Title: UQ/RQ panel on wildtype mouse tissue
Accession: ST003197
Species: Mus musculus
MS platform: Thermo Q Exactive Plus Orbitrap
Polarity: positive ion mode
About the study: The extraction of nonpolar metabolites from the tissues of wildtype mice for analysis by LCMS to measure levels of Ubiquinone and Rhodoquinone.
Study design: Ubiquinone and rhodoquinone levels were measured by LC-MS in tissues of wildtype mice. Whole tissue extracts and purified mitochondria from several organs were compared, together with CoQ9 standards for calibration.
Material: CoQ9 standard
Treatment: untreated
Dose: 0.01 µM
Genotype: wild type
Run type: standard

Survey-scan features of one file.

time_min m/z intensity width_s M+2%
4.94 660.6 7.1e4 4 -
4.94 614.6 6.5e4 10 -
4.95 647.5 2.6e6 2 -
4.95 611.2 2.1e5 3 -
4.96 647.5 5.6e6 2 -
4.96 610.6 2.5e5 5 -
4.97 750.4 1.5e6 6 -
4.97 752.4 8.2e5 5 10
4.97 751.4 7.3e5 6 -
4.97 701.4 5.7e5 7 -
4.97 753.4 3.6e5 6 4
4.97 603.5 2.8e5 5 -
4.97 709.4 1.7e5 6 7
4.97 703.4 1.0e5 15 -
4.97 711.4 9.4e4 6 -
4.98 647.5 9.8e6 2 11
4.98 648.5 4.5e6 3 4
4.98 610.2 2.7e6 2 -
4.98 611.2 2.3e6 2 10
4.98 752.4 7.9e5 6 10
4.98 716.9 1.8e5 3 15
4.98 716.4 1.8e5 3 -
4.98 717.4 1.4e5 3 -
4.98 683.4 1.0e5 4 -
4.98 682.4 8.5e4 3 -
4.98 647.7 6.3e4 2 -
4.98 615.2 6.2e4 2 -
4.99 708.5 3.6e5 4 19
4.99 680.5 2.6e5 4 -
5.00 612.2 1.9e6 4 17
5.01 610.2 4.4e6 2 -
5.01 631.1 5.9e5 3 -
5.01 633.1 3.1e5 2 22
5.01 702.4 2.7e5 12 -
5.03 611.6 1.3e5 3 25
5.04 701.4 5.9e5 2 -
5.04 616.6 7.9e4 6 -
5.06 610.6 3.3e5 5 26
5.06 681.5 1.0e5 17 -
5.06 638.7 1.0e5 10 -
5.08 603.5 3.0e5 8 -
5.08 611.2 1.3e5 2 -
5.09 610.6 3.3e5 5 -
5.12 604.5 1.2e5 16 -
5.14 702.4 2.4e5 6 -
5.19 680.5 1.9e5 4 -
5.20 686.4 1.5e5 5 -
5.20 610.6 1.5e5 9 -
5.20 612.6 8.2e4 15 -
5.23 680.5 1.8e5 2 -
5.24 603.5 9.9e4 13 -
5.25 680.5 1.7e5 2 -
5.27 680.5 1.6e5 2 -
5.28 703.4 7.5e4 2 16
5.30 701.4 4.0e5 4 -
5.30 638.7 5.6e4 9 -
5.35 684.2 2.0e6 5 -
5.35 702.4 1.8e5 2 -
5.36 686.2 1.0e6 5 21
5.36 705.1 3.2e5 4 28
5.36 707.1 1.9e5 2 21
5.38 600.5 5.9e4 2 -
5.39 681.5 7.8e4 11 -
5.41 638.7 1.2e5 7 -
5.41 617.6 6.5e4 7 -
5.42 600.5 1.6e5 4 14
5.42 628.4 1.5e5 3 11
5.44 701.4 4.7e5 8 -
5.44 628.4 1.4e5 2 13
5.44 638.7 1.2e5 4 -
5.44 631.6 8.7e4 12 14
5.44 603.5 6.1e4 4 -
5.45 615.6 7.2e5 10 8
5.45 681.5 7.0e4 3 -
5.50 699.6 9.5e4 3 -
5.50 721.6 7.0e4 5 -
5.51 701.4 4.7e5 6 -
5.51 664.5 2.6e5 10 -
5.51 686.4 1.5e5 51 -
5.51 612.6 8.3e4 13 -
5.51 603.5 7.9e4 6 -
5.51 614.6 6.2e4 112 -
5.53 680.5 1.5e5 4 6
5.54 615.6 3.0e5 4 -
5.55 702.4 1.9e5 9 -
5.60 664.5 2.2e5 10 -
5.60 680.5 1.4e5 4 -
5.60 603.5 5.9e4 6 -
5.65 701.4 3.5e5 9 -
5.67 612.6 6.9e4 2 -
5.70 612.6 7.1e4 5 -
5.73 701.4 3.4e5 4 -
5.75 663.5 3.8e5 7 4
5.76 701.4 4.0e5 13 -
5.76 612.6 8.0e4 4 -
5.76 703.4 7.0e4 12 -
5.83 612.6 7.2e4 9 -
5.83 603.5 6.7e4 92 -
5.83 681.5 5.8e4 28 -
5.89 663.5 2.8e5 4 -
